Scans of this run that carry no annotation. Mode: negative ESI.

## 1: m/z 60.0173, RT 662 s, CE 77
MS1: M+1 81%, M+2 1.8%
60.0173 (100)

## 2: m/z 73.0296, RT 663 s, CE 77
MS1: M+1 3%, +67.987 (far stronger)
73.0296 (100), 58.5712 (6)

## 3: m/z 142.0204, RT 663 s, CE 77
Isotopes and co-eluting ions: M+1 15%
59.0140 (100), 60.0173 (81), 113.0514 (11), 56.0837 (11), 98.8855 (10), 52.0692 (10)

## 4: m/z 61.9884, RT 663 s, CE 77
61.9885 (100), 45.9935 (6)

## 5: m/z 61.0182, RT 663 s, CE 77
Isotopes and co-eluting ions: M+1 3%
61.0182 (100), 40.9107 (1)

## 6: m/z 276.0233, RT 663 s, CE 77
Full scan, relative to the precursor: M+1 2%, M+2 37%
171.0088 (100), 168.9937 (90), 229.0143 (63), 196.9992 (48), 185.0244 (46), 226.9990 (30), 224.1405 (21), 187.0024 (21), 98.0630 (19), 262.0392 (17)

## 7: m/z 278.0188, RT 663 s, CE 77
173.0049 (100), 170.9895 (68), 87.0267 (48), 50.3651 (44)

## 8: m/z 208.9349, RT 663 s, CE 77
56.4749 (100), 64.9284 (98)

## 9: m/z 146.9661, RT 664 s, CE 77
61.9885 (100), 45.9936 (4)

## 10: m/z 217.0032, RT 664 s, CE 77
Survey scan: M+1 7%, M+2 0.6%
59.0139 (100), 174.9929 (31), 217.0030 (17)

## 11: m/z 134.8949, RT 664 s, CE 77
134.8949 (100), 99.9259 (13), 53.9857 (2)

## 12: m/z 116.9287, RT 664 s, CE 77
116.9288 (100), 99.9260 (32), 73.0296 (3), 59.0137 (3)

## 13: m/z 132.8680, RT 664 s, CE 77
132.8681 (100), 55.8634 (4), 66.8061 (4)

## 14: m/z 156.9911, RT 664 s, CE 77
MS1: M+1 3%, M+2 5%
59.0140 (100), 52.2693 (5), 84.7347 (5), 61.3500 (5), 102.4925 (5), 119.2258 (4)

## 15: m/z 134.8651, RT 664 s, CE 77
134.8660 (100), 99.9261 (33), 45.9205 (4)

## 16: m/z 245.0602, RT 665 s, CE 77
160.0829 (100), 61.9886 (78), 61.2887 (44), 82.5997 (35), 77.4210 (32), 79.4570 (31)

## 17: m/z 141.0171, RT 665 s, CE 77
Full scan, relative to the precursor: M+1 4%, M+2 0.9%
59.0139 (100)

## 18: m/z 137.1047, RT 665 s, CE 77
137.1047 (100), 99.9262 (35), 76.9700 (22), 49.9881 (13)

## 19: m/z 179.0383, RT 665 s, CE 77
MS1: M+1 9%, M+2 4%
51.7416 (100), 128.7909 (98)

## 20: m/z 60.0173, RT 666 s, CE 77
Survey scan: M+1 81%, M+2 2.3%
60.0173 (100)

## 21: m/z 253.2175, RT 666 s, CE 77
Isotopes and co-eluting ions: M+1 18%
253.2179 (100), 228.1711 (5)

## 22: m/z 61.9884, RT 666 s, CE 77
61.9885 (100), 45.9935 (7)

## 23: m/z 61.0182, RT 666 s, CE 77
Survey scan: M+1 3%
61.0182 (100)

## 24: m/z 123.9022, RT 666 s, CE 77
123.9023 (100), 91.1370 (8), 41.2243 (8), 96.0449 (8), 94.0302 (8), 67.4054 (8)

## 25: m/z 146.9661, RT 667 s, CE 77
61.9885 (100), 45.9935 (4)

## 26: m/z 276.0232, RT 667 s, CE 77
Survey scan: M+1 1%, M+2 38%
171.0089 (100), 168.9937 (89), 185.0250 (52), 229.0145 (46), 196.9995 (45), 98.0626 (35), 170.0006 (26), 231.0303 (26), 157.8427 (25), 142.1838 (24)

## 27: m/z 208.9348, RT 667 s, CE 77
57.5542 (100), 78.4045 (97), 190.8417 (89), 50.8264 (76)

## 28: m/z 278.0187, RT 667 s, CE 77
170.9883 (100), 173.0050 (74), 251.4724 (65), 241.1337 (65), 235.3949 (64), 63.7875 (61)

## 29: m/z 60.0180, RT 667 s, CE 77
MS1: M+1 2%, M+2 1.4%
60.0173 (100)

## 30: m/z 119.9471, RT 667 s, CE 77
61.9885 (100), 52.8738 (9), 86.3623 (9), 44.1753 (8)

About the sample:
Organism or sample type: Escherichia coli
Instrument: Thermo Orbitrap Exploris 240
Preparation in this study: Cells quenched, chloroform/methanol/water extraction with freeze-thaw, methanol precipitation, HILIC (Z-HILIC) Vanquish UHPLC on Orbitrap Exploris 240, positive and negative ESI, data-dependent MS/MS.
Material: bacterial cell pellet
Time: 0 h
Dose: 4x MIC
Strain: clinical isolate
Study: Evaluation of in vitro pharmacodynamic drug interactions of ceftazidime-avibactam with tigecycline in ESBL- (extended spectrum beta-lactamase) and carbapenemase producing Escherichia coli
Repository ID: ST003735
